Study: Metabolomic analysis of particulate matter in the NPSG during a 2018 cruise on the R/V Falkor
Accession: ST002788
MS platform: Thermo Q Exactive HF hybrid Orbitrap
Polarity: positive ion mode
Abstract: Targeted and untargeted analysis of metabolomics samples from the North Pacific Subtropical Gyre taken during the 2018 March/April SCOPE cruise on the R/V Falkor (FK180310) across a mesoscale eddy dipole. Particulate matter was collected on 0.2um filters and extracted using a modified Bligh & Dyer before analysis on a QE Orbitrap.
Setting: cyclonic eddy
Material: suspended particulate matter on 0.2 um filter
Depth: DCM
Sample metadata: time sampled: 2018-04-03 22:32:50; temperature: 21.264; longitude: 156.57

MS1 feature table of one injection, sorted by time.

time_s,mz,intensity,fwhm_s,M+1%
41,388.233,1.3e5,71,-
41,464.286,1.3e5,70,-
41,390.212,1.0e5,119,-
41,398.994,9.9e4,78,-
41,183.113,6.4e4,17,-
41,391.253,6.2e4,23,-
41,420.224,5.9e4,40,-
41,394.208,5.8e4,28,-
41,364.269,5.3e4,11,-
41,167.143,5.1e4,4,-
41,160.097,4.9e4,13,-
41,202.108,6.3e4,14,-
41,328.212,5.6e4,29,-
45,340.197,5.3e4,7,-
45,126.092,4.6e4,6,-
48,221.117,5.6e4,7,-
48,431.385,5.2e4,12,-
50,265.143,4.5e4,7,-
51,138.055,4.9e4,6,-
51,216.160,4.5e4,8,-
52,338.181,5.9e4,45,-
52,227.092,5.7e4,8,-
52,386.254,5.1e4,9,-
52,184.105,6.8e4,35,-
52,357.968,6.5e4,54,-
52,349.242,5.8e4,6,-
52,167.143,5.5e4,8,-
52,259.154,4.4e4,13,-
53,157.122,5.4e4,13,-
53,329.196,5.3e4,6,-
53,430.280,4.9e4,9,-
53,147.081,4.4e4,12,-
54,344.243,5.3e4,6,-
55,183.113,5.5e4,28,-
55,105.045,5.3e4,18,-
56,222.149,5.1e4,20,-
56,140.107,4.9e4,7,-
57,314.196,6.2e4,8,-
57,263.169,5.6e4,8,-
57,256.155,4.9e4,9,-
